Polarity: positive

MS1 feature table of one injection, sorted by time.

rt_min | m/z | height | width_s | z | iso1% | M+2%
2.23 | 195.063 | 3.0e3 | 2 | - | - | -
2.23 | 384.183 | 3.7e3 | 2 | - | - | -
2.23 | 517.261 | 3.0e3 | 2 | - | - | -
2.23 | 554.304 | 3.0e3 | 2 | 3 | 91 | -
2.24 | 302.195 | 1.9e4 | 2 | 1 | 14 | -
2.24 | 485.358 | 5.9e3 | 2 | 1 | 31 | -
2.24 | 282.907 | 3.3e3 | 2 | - | - | -
2.25 | 236.070 | 5.4e3 | 4 | - | - | -
2.25 | 195.958 | 2.5e3 | 2 | - | - | -
2.26 | 391.227 | 8.9e3 | 2 | 3 | 52 | -
2.26 | 380.208 | 7.6e3 | 2 | 2 | 34 | -
2.26 | 244.050 | 2.7e3 | 2 | - | - | -
2.26 | 226.040 | 2.4e3 | 2 | - | - | -
2.26 | 399.184 | 2.2e3 | 2 | - | - | -
2.27 | 279.092 | 6.1e3 | 14 | 1 | 21 | -
2.27 | 236.073 | 5.9e3 | 13 | - | - | -
2.27 | 266.457 | 2.4e3 | 2 | - | - | -
2.27 | 218.151 | 6.4e3 | 76 | - | - | -
2.27 | 422.729 | 2.8e3 | 3 | 2 | 52 | -
2.27 | 241.995 | 2.7e3 | 8 | - | - | -
2.28 | 422.978 | 2.8e3 | 2 | - | - | -
2.29 | 139.018 | 1.3e4 | 175 | - | - | -
2.29 | 173.929 | 2.6e3 | 32 | - | - | -
2.29 | 316.052 | 2.5e3 | 100 | - | - | -
2.29 | 500.923 | 4.4e3 | 2 | 3 | 77 | -
2.29 | 301.075 | 3.1e3 | 14 | - | - | -
2.30 | 239.149 | 1.5e4 | 2 | 1 | 10 | -
2.30 | 320.078 | 1.2e4 | 4 | 1 | 12 | 5
2.30 | 561.567 | 5.4e3 | 2 | 2 | 78 | -
2.30 | 201.110 | 4.2e3 | 2 | - | - | -
2.30 | 277.103 | 4.0e3 | 2 | - | - | -
2.30 | 353.218 | 3.5e3 | 4 | - | - | -
2.31 | 136.062 | 1.2e4 | 4 | 1 | 7 | -
2.31 | 544.058 | 7.4e3 | 2 | - | - | -
2.31 | 561.818 | 6.8e3 | 2 | - | - | -
2.31 | 543.807 | 6.7e3 | 2 | 2 | 69 | -
2.31 | 230.141 | 4.6e3 | 4 | - | - | -
2.31 | 724.739 | 4.0e3 | 2 | 3 | 98 | -
2.31 | 571.304 | 3.2e3 | 3 | - | - | -
2.31 | 282.903 | 3.1e3 | 12 | - | - | -
2.31 | 588.815 | 2.9e3 | 3 | - | - | -
2.31 | 89.507 | 2.4e3 | 35 | - | - | -
2.31 | 748.416 | 2.4e3 | 2 | 3 | 111 | -
2.31 | 588.566 | 2.4e3 | 2 | 2 | 77 | -
2.31 | 571.056 | 3.8e3 | 2 | 2 | 48 | -
2.31 | 282.907 | 3.2e3 | 8 | - | - | -
2.31 | 375.188 | 2.8e3 | 3 | - | - | -
2.31 | 502.263 | 2.5e3 | 3 | 3 | 52 | -
2.31 | 242.002 | 2.4e3 | 5 | - | - | -
2.32 | 272.933 | 8.0e3 | 27 | - | - | -
2.32 | 551.560 | 7.6e3 | 2 | 2 | 36 | -
2.32 | 569.318 | 7.4e3 | 2 | - | - | -
2.32 | 551.308 | 6.6e3 | 2 | 2 | 90 | -
2.32 | 569.069 | 6.6e3 | 2 | 2 | 76 | -
2.32 | 734.740 | 4.4e3 | 2 | 3 | 127 | -
2.32 | 393.972 | 3.8e3 | 2 | - | - | -
2.32 | 524.956 | 3.4e3 | 3 | 3 | 73 | -
2.32 | 758.419 | 2.9e3 | 2 | 3 | 109 | -
2.32 | 195.963 | 2.7e3 | 5 | - | - | -
2.32 | 300.096 | 2.7e3 | 2 | - | - | -
2.32 | 578.805 | 2.6e3 | 2 | - | - | -
2.32 | 560.797 | 2.3e3 | 2 | - | - | -
2.32 | 561.043 | 2.3e3 | 2 | - | - | -
2.33 | 447.989 | 7.1e3 | 2 | 2 | 58 | -
2.33 | 596.982 | 6.7e3 | 2 | 3 | 87 | -
2.33 | 448.240 | 6.6e3 | 2 | 1 | 15 | -
2.33 | 615.324 | 3.3e3 | 2 | - | - | -
2.33 | 348.176 | 2.4e3 | 3 | - | - | -
2.33 | 614.923 | 2.3e3 | 2 | - | - | -
2.33 | 229.155 | 9.5e3 | 3 | - | - | -
2.33 | 346.221 | 7.5e3 | 2 | - | - | -
2.33 | 276.181 | 4.4e3 | 1 | - | - | -
2.33 | 615.126 | 3.8e3 | 2 | - | - | -
2.33 | 525.607 | 2.8e3 | 2 | 3 | 75 | -
2.34 | 289.049 | 1.8e4 | 2 | - | - | -
2.34 | 159.092 | 1.3e4 | 2 | - | - | -
2.34 | 117.056 | 1.2e4 | 2 | - | - | -
2.34 | 622.326 | 1.2e4 | 2 | 2 | 39 | -
2.34 | 132.080 | 1.2e4 | 2 | - | - | -
2.34 | 227.078 | 1.2e4 | 2 | 1 | 11 | -
2.34 | 115.053 | 9.8e3 | 2 | - | - | -
2.34 | 130.065 | 8.9e3 | 2 | 1 | 12 | -
2.34 | 306.038 | 6.9e3 | 2 | - | - | -
2.34 | 142.065 | 6.6e3 | 2 | - | - | -
2.34 | 373.001 | 6.5e3 | 2 | - | - | -
2.34 | 243.044 | 5.8e3 | 2 | - | - | -
2.34 | 498.065 | 5.7e3 | 2 | - | - | -
2.34 | 188.318 | 5.2e3 | 1 | - | - | -
2.34 | 302.081 | 5.1e3 | 2 | - | - | -
2.34 | 498.265 | 4.2e3 | 2 | - | - | -
2.34 | 261.143 | 4.1e3 | 2 | - | - | -
2.34 | 447.134 | 3.8e3 | 1 | - | - | -
2.34 | 497.862 | 3.8e3 | 3 | - | - | -
2.34 | 160.076 | 3.5e3 | 2 | - | - | -
2.34 | 391.009 | 2.9e3 | 2 | - | - | -
2.34 | 829.094 | 2.8e3 | 2 | 3 | 87 | -
2.34 | 193.519 | 2.6e3 | 2 | - | - | -
2.34 | 341.011 | 2.6e3 | 2 | - | - | -
2.34 | 631.813 | 2.6e3 | 2 | 2 | 42 | -
2.34 | 311.030 | 2.5e3 | 2 | - | - | -
2.34 | 290.057 | 2.5e3 | 2 | - | - | -
2.35 | 622.077 | 8.1e3 | 3 | 2 | 107 | -
2.35 | 416.249 | 5.6e3 | 2 | 2 | 41 | -
2.36 | 590.312 | 8.6e3 | 3 | - | - | -
2.36 | 590.062 | 5.8e3 | 2 | 2 | 71 | -
2.36 | 439.242 | 3.8e3 | 2 | 3 | 52 | -
2.36 | 654.341 | 3.7e3 | 3 | - | - | -
2.36 | 472.451 | 3.6e3 | 3 | - | - | -
2.36 | 366.182 | 3.1e3 | 2 | 3 | 71 | -
2.36 | 590.813 | 2.7e3 | 3 | - | - | -
2.36 | 472.252 | 2.6e3 | 2 | - | - | -
2.36 | 654.092 | 2.6e3 | 3 | 2 | 110 | -
2.36 | 472.651 | 2.3e3 | 2 | - | - | -
2.36 | 523.676 | 2.3e3 | 2 | - | - | -
2.37 | 708.359 | 1.2e4 | 2 | 2 | 46 | -
2.37 | 566.891 | 8.7e3 | 2 | - | - | -
2.37 | 708.106 | 8.5e3 | 2 | 2 | 112 | -
2.37 | 567.089 | 7.0e3 | 2 | - | - | -
2.37 | 566.690 | 5.7e3 | 2 | - | - | -
2.37 | 567.292 | 3.8e3 | 3 | - | - | -
2.37 | 717.848 | 3.1e3 | 2 | - | - | -
2.37 | 529.274 | 2.8e3 | 4 | - | - | -
2.37 | 574.479 | 2.8e3 | 2 | - | - | -
2.37 | 639.834 | 2.8e3 | 3 | 2 | 87 | -
2.37 | 574.678 | 2.5e3 | 2 | - | - | -
2.37 | 640.086 | 2.5e3 | 2 | 2 | 41 | -
2.37 | 574.283 | 2.4e3 | 2 | - | - | -
2.37 | 531.218 | 2.4e3 | 2 | - | - | -
2.38 | 734.304 | 1.0e4 | 2 | 1 | 32 | -
2.38 | 386.628 | 9.5e3 | 2 | 2 | 36 | -
2.38 | 441.332 | 7.3e3 | 2 | - | - | -
2.38 | 221.169 | 5.1e3 | 2 | - | - | -
2.38 | 718.038 | 2.9e3 | 2 | 3 | 119 | -
2.38 | 494.019 | 2.3e3 | 2 | - | - | -
2.39 | 114.091 | 3.8e3 | 2 | - | - | -
2.39 | 379.631 | 2.7e3 | 2 | - | - | -
2.39 | 521.518 | 2.5e3 | 3 | - | - | -
2.39 | 682.040 | 1.1e4 | 2 | 3 | 120 | -
2.39 | 281.113 | 4.3e3 | 3 | - | - | -
2.39 | 145.001 | 3.2e3 | 34 | - | - | -
2.39 | 521.523 | 2.6e3 | 2 | - | - | -
2.40 | 509.608 | 3.3e3 | 2 | - | - | -
2.40 | 692.042 | 1.6e4 | 3 | 3 | 110 | -
2.40 | 437.261 | 1.4e4 | 2 | 2 | 42 | -
2.40 | 529.024 | 4.2e3 | 2 | - | - | -
2.40 | 528.771 | 3.5e3 | 2 | - | - | -
2.40 | 704.693 | 2.4e3 | 2 | 3 | 112 | -
2.40 | 448.248 | 2.4e3 | 2 | 2 | 54 | -
2.41 | 521.286 | 3.5e3 | 2 | - | - | -
2.41 | 321.063 | 3.0e3 | 3 | - | - | -
2.41 | 258.133 | 2.5e3 | 3 | - | - | -
2.41 | 618.815 | 2.5e3 | 2 | - | - | -
2.41 | 276.181 | 5.2e3 | 2 | - | - | -
2.41 | 590.052 | 4.1e3 | 3 | 2 | 92 | -
2.41 | 561.288 | 2.4e3 | 3 | 2 | 88 | -
2.42 | 472.926 | 3.2e3 | 2 | 3 | 104 | -
2.42 | 329.692 | 2.6e3 | 3 | 2 | 53 | -
2.42 | 256.954 | 2.4e3 | 8 | - | - | -
2.42 | 261.143 | 1.3e4 | 2 | - | - | -
2.42 | 154.004 | 2.3e3 | 36 | - | - | -
2.43 | 676.335 | 7.0e3 | 2 | - | - | -
2.43 | 339.163 | 6.9e3 | 2 | - | - | -
2.43 | 279.092 | 5.9e3 | 10 | - | - | -
2.43 | 718.308 | 4.8e3 | 2 | 1 | 36 | -
2.43 | 676.084 | 4.5e3 | 3 | 2 | 98 | -
2.43 | 378.630 | 4.2e3 | 3 | 2 | 40 | -
2.43 | 282.903 | 3.2e3 | 2 | - | - | -
2.43 | 676.836 | 2.7e3 | 2 | - | - | -
2.43 | 547.622 | 3.0e3 | 2 | 3 | 91 | -
2.43 | 558.037 | 3.0e3 | 3 | 2 | 68 | -
2.43 | 558.286 | 2.9e3 | 3 | 2 | 36 | -
2.43 | 362.190 | 2.8e3 | 2 | - | - | -
2.43 | 487.506 | 2.7e3 | 3 | - | - | -
2.43 | 487.258 | 2.6e3 | 3 | 2 | 71 | -
2.44 | 231.907 | 4.8e3 | 3 | - | - | -
2.44 | 300.202 | 3.2e3 | 2 | - | - | -
2.44 | 321.132 | 3.1e3 | 2 | - | - | -
2.44 | 241.999 | 2.6e3 | 2 | - | - | -
2.44 | 362.636 | 9.1e3 | 2 | 2 | 36 | -
2.44 | 381.608 | 2.9e3 | 2 | 2 | 41 | -
2.45 | 686.317 | 1.5e4 | 2 | 1 | 27 | 9
2.45 | 236.070 | 3.7e3 | 2 | - | - | -
2.45 | 529.789 | 3.1e3 | 2 | 2 | 59 | -
2.45 | 155.153 | 5.8e3 | 2 | - | - | -
2.45 | 504.935 | 2.4e3 | 3 | 3 | 89 | -
2.46 | 257.975 | 9.9e3 | 2 | - | - | -
2.46 | 316.212 | 5.3e3 | 2 | 1 | 22 | -
2.46 | 201.110 | 2.9e3 | 2 | - | - | -
2.46 | 195.963 | 2.4e3 | 8 | - | - | -
2.46 | 124.041 | 2.3e3 | 50 | - | - | -
2.46 | 147.035 | 2.3e3 | 8 | - | - | -
2.47 | 622.316 | 2.3e3 | 5 | 2 | 61 | -
2.47 | 462.234 | 2.3e3 | 3 | - | - | -
2.48 | 301.118 | 9.3e3 | 4 | 1 | 12 | -
2.48 | 236.073 | 3.6e3 | 12 | - | - | -
2.48 | 282.903 | 3.2e3 | 3 | - | - | -
2.48 | 236.992 | 2.9e3 | 8 | - | - | -
2.48 | 70.012 | 5.5e3 | 131 | - | - | -
2.49 | 130.016 | 2.9e3 | 2 | - | - | -
2.49 | 458.554 | 2.7e3 | 2 | 3 | 76 | -
2.49 | 424.899 | 3.1e3 | 2 | 3 | 74 | -
2.50 | 384.771 | 9.5e3 | 2 | 2 | 45 | -
2.50 | 274.965 | 4.4e3 | 7 | - | - | -
2.50 | 532.890 | 3.1e3 | 3 | 3 | 85 | -
2.50 | 341.926 | 2.4e3 | 3 | - | - | -
2.50 | 505.262 | 2.3e3 | 2 | 3 | 72 | -
2.50 | 760.883 | 1.3e4 | 3 | 2 | 84 | -
2.50 | 520.241 | 1.3e4 | 3 | 3 | 80 | -
2.50 | 779.856 | 6.6e3 | 3 | 2 | 73 | -
2.50 | 771.872 | 4.3e3 | 3 | 2 | 84 | -
2.50 | 258.130 | 3.0e3 | 2 | - | - | -
2.50 | 507.593 | 2.9e3 | 3 | 3 | 68 | -
2.50 | 514.913 | 2.8e3 | 2 | - | - | -
2.50 | 146.029 | 2.3e3 | 61 | - | - | -
2.51 | 222.147 | 3.3e3 | 2 | - | - | -
2.51 | 271.916 | 3.6e3 | 4 | - | - | -
2.51 | 438.916 | 2.6e3 | 2 | 3 | 57 | -
2.52 | 280.099 | 8.6e3 | 1 | - | - | -
2.52 | 231.908 | 7.6e3 | 12 | - | - | -
2.52 | 88.023 | 6.9e3 | 1 | - | - | -
2.52 | 120.080 | 6.4e3 | 2 | - | - | -
2.52 | 100.112 | 6.4e3 | 2 | - | - | -
2.52 | 77.039 | 4.4e3 | 1 | - | - | -
2.52 | 275.984 | 3.0e3 | 5 | - | - | -
2.52 | 361.868 | 2.4e3 | 4 | - | - | -
2.52 | 188.069 | 7.5e3 | 2 | - | - | -
2.52 | 285.100 | 6.8e3 | 3 | - | - | -
2.52 | 344.183 | 3.7e3 | 2 | - | - | -
2.52 | 218.974 | 2.8e3 | 36 | - | - | -
2.52 | 649.342 | 2.3e3 | 2 | 3 | 95 | -
2.53 | 585.374 | 1.1e4 | 2 | 1 | 27 | -
2.53 | 293.189 | 3.1e3 | 2 | - | - | -
2.53 | 383.189 | 3.2e3 | 2 | - | - | -
2.53 | 392.930 | 3.0e3 | 2 | - | - | -
2.54 | 295.126 | 4.3e3 | 2 | - | - | -
2.54 | 765.370 | 4.2e3 | 2 | 2 | 78 | -
2.54 | 523.232 | 4.2e3 | 2 | 3 | 80 | -
2.54 | 392.681 | 2.8e3 | 2 | - | - | -
2.54 | 258.130 | 2.7e3 | 32 | - | - | -
2.54 | 429.199 | 2.3e3 | 3 | - | - | -
2.55 | 560.254 | 3.5e3 | 2 | 3 | 72 | -
2.55 | 256.954 | 2.6e3 | 12 | - | - | -
2.56 | 344.227 | 1.7e4 | 2 | 1 | 16 | -
2.56 | 130.158 | 6.8e3 | 3 | - | - | -
2.56 | 274.968 | 3.8e3 | 3 | - | - | -
2.56 | 365.156 | 3.7e3 | 2 | 1 | 32 | -
2.56 | 820.903 | 3.4e3 | 3 | 2 | 89 | -
2.56 | 289.926 | 2.8e3 | 82 | - | - | -
2.57 | 165.044 | 3.7e3 | 2 | - | - | -
2.57 | 600.311 | 3.0e3 | 2 | - | - | -
2.57 | 600.108 | 2.7e3 | 2 | - | - | -
2.57 | 644.634 | 2.3e3 | 3 | 3 | 90 | -
2.57 | 279.133 | 6.6e3 | 1 | - | - | -
2.57 | 147.090 | 4.7e3 | 3 | 1 | 18 | -
2.57 | 241.995 | 2.7e3 | 4 | - | - | -
2.58 | 282.903 | 3.5e3 | 4 | - | - | -
2.58 | 637.307 | 3.4e3 | 2 | 3 | 69 | -
2.58 | 271.913 | 3.1e3 | 2 | - | - | -
2.58 | 154.004 | 2.7e3 | 78 | - | - | -
2.58 | 372.219 | 2.3e3 | 3 | 2 | 45 | -
2.59 | 358.197 | 1.1e4 | 2 | - | - | -
2.59 | 526.043 | 1.0e4 | 2 | 2 | 59 | -
2.59 | 526.294 | 1.0e4 | 2 | - | - | -
2.59 | 472.288 | 4.7e3 | 3 | 2 | 63 | -
2.59 | 129.979 | 2.8e3 | 8 | - | - | -
2.59 | 701.056 | 2.7e3 | 3 | 3 | 120 | -
2.59 | 526.792 | 2.5e3 | 2 | - | - | -
2.59 | 258.133 | 2.8e3 | 4 | - | - | -
2.59 | 545.618 | 2.5e3 | 3 | 3 | 85 | -
2.60 | 583.279 | 2.9e3 | 2 | 2 | 60 | -
2.60 | 627.829 | 3.0e3 | 2 | 3 | 69 | -
2.60 | 599.784 | 2.3e3 | 2 | - | - | -
2.61 | 660.915 | 1.8e4 | 2 | - | - | -
2.61 | 679.069 | 1.6e4 | 2 | - | - | -
2.61 | 679.211 | 1.6e4 | 2 | - | - | -
2.61 | 660.630 | 1.5e4 | 2 | - | - | -
2.61 | 661.059 | 1.5e4 | 2 | - | - | -
2.61 | 792.078 | 1.5e4 | 2 | - | - | -
2.61 | 770.568 | 1.4e4 | 2 | 3 | 119 | -
2.61 | 771.068 | 1.2e4 | 2 | - | - | -
2.61 | 994.106 | 1.1e4 | 2 | - | - | -
2.61 | 791.910 | 1.0e4 | 2 | 3 | 117 | -
2.61 | 679.354 | 9.9e3 | 3 | - | - | -
2.61 | 578.303 | 9.9e3 | 2 | - | - | -
2.61 | 792.411 | 9.6e3 | 2 | - | - | -
2.61 | 924.679 | 8.1e3 | 2 | - | - | -
2.61 | 661.204 | 7.9e3 | 2 | - | - | -
2.61 | 924.877 | 7.6e3 | 2 | - | - | -
2.61 | 679.496 | 6.9e3 | 2 | - | - | -
2.61 | 578.556 | 6.5e3 | 2 | - | - | -
2.61 | 660.488 | 6.5e3 | 2 | 1 | 27 | -
2.61 | 770.397 | 6.2e3 | 2 | 1 | 53 | -
2.61 | 924.475 | 6.1e3 | 2 | 1 | 32 | -
2.61 | 925.081 | 5.9e3 | 2 | - | - | -
2.61 | 661.346 | 5.4e3 | 2 | - | - | -
2.61 | 594.187 | 5.2e3 | 2 | 2 | 58 | -
2.61 | 715.641 | 5.0e3 | 3 | - | - | -
2.61 | 950.487 | 5.0e3 | 2 | - | - | -
2.61 | 594.563 | 4.9e3 | 3 | - | - | -
2.61 | 452.730 | 4.7e3 | 3 | 2 | 46 | -
2.61 | 834.080 | 4.6e3 | 2 | 1 | 84 | -
2.61 | 950.690 | 3.7e3 | 2 | - | - | -
2.61 | 925.279 | 3.6e3 | 2 | - | - | -
2.61 | 776.890 | 3.4e3 | 2 | 3 | 97 | -
2.61 | 777.054 | 3.3e3 | 3 | - | - | -
2.61 | 782.904 | 3.3e3 | 3 | - | - | -
2.61 | 578.051 | 3.2e3 | 2 | - | - | -
2.61 | 578.803 | 3.0e3 | 2 | - | - | -
2.61 | 236.999 | 3.0e3 | 4 | - | - | -
2.61 | 621.946 | 3.0e3 | 3 | - | - | -
2.61 | 642.625 | 2.9e3 | 3 | - | - | -
2.61 | 932.266 | 2.8e3 | 2 | - | - | -
2.61 | 627.996 | 2.6e3 | 2 | 3 | 73 | -
2.61 | 924.275 | 2.6e3 | 2 | - | - | -
2.61 | 932.465 | 2.6e3 | 2 | - | - | -
2.61 | 950.888 | 2.4e3 | 2 | - | - | -
2.61 | 694.784 | 2.4e3 | 2 | - | - | -
2.61 | 770.732 | 1.9e4 | 2 | - | - | -
2.61 | 993.905 | 1.8e4 | 3 | - | - | -
2.61 | 993.303 | 1.7e4 | 3 | 1 | 31 | -
2.61 | 834.410 | 1.2e4 | 3 | 3 | 91 | -
2.61 | 678.923 | 1.1e4 | 2 | - | - | -
2.61 | 578.429 | 1.1e4 | 2 | - | - | -
2.61 | 834.245 | 9.4e3 | 3 | 3 | 154 | -
2.61 | 578.179 | 7.7e3 | 2 | 2 | 53 | -
2.61 | 621.069 | 7.2e3 | 3 | 1 | 23 | -
2.61 | 594.311 | 7.2e3 | 2 | - | - | -
2.61 | 993.104 | 6.9e3 | 2 | - | - | -
2.61 | 621.819 | 6.8e3 | 3 | - | - | -
2.61 | 594.437 | 6.5e3 | 3 | - | - | -
2.61 | 715.501 | 5.7e3 | 3 | - | - | -
2.61 | 670.923 | 5.4e3 | 2 | - | - | -
2.61 | 950.288 | 5.2e3 | 3 | - | - | -
2.61 | 782.574 | 5.0e3 | 2 | - | - | -
2.61 | 678.779 | 4.9e3 | 2 | 1 | 47 | -
2.61 | 671.066 | 4.8e3 | 2 | - | - | -
2.61 | 791.745 | 4.4e3 | 3 | 1 | 70 | -
2.61 | 694.928 | 4.2e3 | 3 | - | - | -
2.61 | 670.780 | 4.1e3 | 2 | - | - | -
2.61 | 715.213 | 4.1e3 | 3 | - | - | -
2.61 | 950.088 | 3.8e3 | 2 | 1 | 33 | -
2.61 | 782.408 | 3.7e3 | 2 | 3 | 124 | -
2.61 | 831.751 | 3.6e3 | 2 | 3 | 84 | -
2.61 | 840.742 | 3.5e3 | 2 | - | - | -
2.61 | 695.216 | 3.5e3 | 2 | - | - | -
2.61 | 715.794 | 3.4e3 | 3 | - | - | -
2.61 | 671.209 | 3.3e3 | 2 | - | - | -
2.61 | 798.400 | 3.2e3 | 3 | - | - | -
2.61 | 679.641 | 3.1e3 | 2 | - | - | -
2.61 | 997.897 | 3.0e3 | 3 | - | - | -
2.61 | 998.100 | 3.0e3 | 3 | - | - | -
2.61 | 749.221 | 2.9e3 | 2 | 3 | 102 | -
2.61 | 829.086 | 2.9e3 | 2 | - | - | -
2.61 | 671.347 | 2.8e3 | 2 | - | - | -
2.61 | 818.416 | 2.8e3 | 2 | 3 | 106 | -
2.61 | 587.182 | 2.8e3 | 2 | - | - | -
2.61 | 998.300 | 2.8e3 | 3 | - | - | -
2.61 | 587.056 | 2.5e3 | 2 | - | - | -
2.61 | 587.308 | 2.5e3 | 2 | - | - | -
2.61 | 552.507 | 2.4e3 | 2 | - | - | -
2.61 | 594.060 | 2.3e3 | 3 | - | - | -
2.61 | 840.570 | 2.3e3 | 3 | 3 | 158 | -
2.61 | 838.241 | 2.3e3 | 2 | 2 | 79 | -
2.61 | 619.319 | 2.3e3 | 3 | - | - | -
2.62 | 207.148 | 1.6e4 | 2 | 1 | 12 | -
2.62 | 448.188 | 8.5e3 | 3 | 3 | 67 | -
2.62 | 671.777 | 4.1e3 | 2 | 2 | 66 | -
2.62 | 749.392 | 4.0e3 | 2 | - | - | -
2.62 | 642.480 | 3.9e3 | 2 | - | - | -
2.62 | 695.077 | 3.7e3 | 2 | - | - | -
2.62 | 642.337 | 3.3e3 | 3 | - | - | -
2.62 | 516.290 | 3.2e3 | 1 | - | - | -
2.62 | 619.068 | 2.5e3 | 3 | - | - | -
2.62 | 460.841 | 2.2e3 | 2 | - | - | -
2.62 | 642.770 | 2.2e3 | 3 | - | - | -
2.62 | 745.419 | 1.8e4 | 2 | 1 | 31 | -
2.62 | 392.186 | 8.8e3 | 2 | 2 | 39 | -
2.62 | 373.214 | 5.6e3 | 2 | 2 | 44 | -
2.62 | 384.203 | 3.6e3 | 1 | - | - | -
2.62 | 306.112 | 2.3e3 | 2 | - | - | -
2.62 | 650.384 | 2.3e3 | 2 | - | - | -
2.63 | 442.589 | 4.7e3 | 2 | 3 | 71 | -
2.63 | 520.306 | 3.6e3 | 2 | - | - | -
2.63 | 177.136 | 3.3e3 | 2 | - | - | -
2.63 | 395.194 | 2.9e3 | 2 | 2 | 39 | -
2.63 | 681.069 | 2.3e3 | 2 | - | - | -
2.63 | 574.495 | 6.8e3 | 2 | - | - | -
2.63 | 520.505 | 4.4e3 | 3 | - | - | -
2.63 | 574.296 | 4.1e3 | 2 | - | - | -
2.63 | 520.906 | 2.4e3 | 2 | - | - | -
2.63 | 241.999 | 2.3e3 | 2 | - | - | -
2.63 | 195.961 | 2.3e3 | 6 | - | - | -
2.64 | 574.696 | 5.3e3 | 2 | - | - | -
2.64 | 752.819 | 4.2e3 | 2 | 2 | 65 | -
2.64 | 456.848 | 3.4e3 | 2 | - | - | -
2.64 | 574.894 | 3.1e3 | 2 | - | - | -
2.64 | 343.233 | 3.0e3 | 2 | - | - | -
2.64 | 456.647 | 3.0e3 | 2 | - | - | -
2.64 | 744.834 | 3.0e3 | 2 | 1 | 48 | -
2.64 | 570.805 | 2.7e3 | 2 | - | - | -
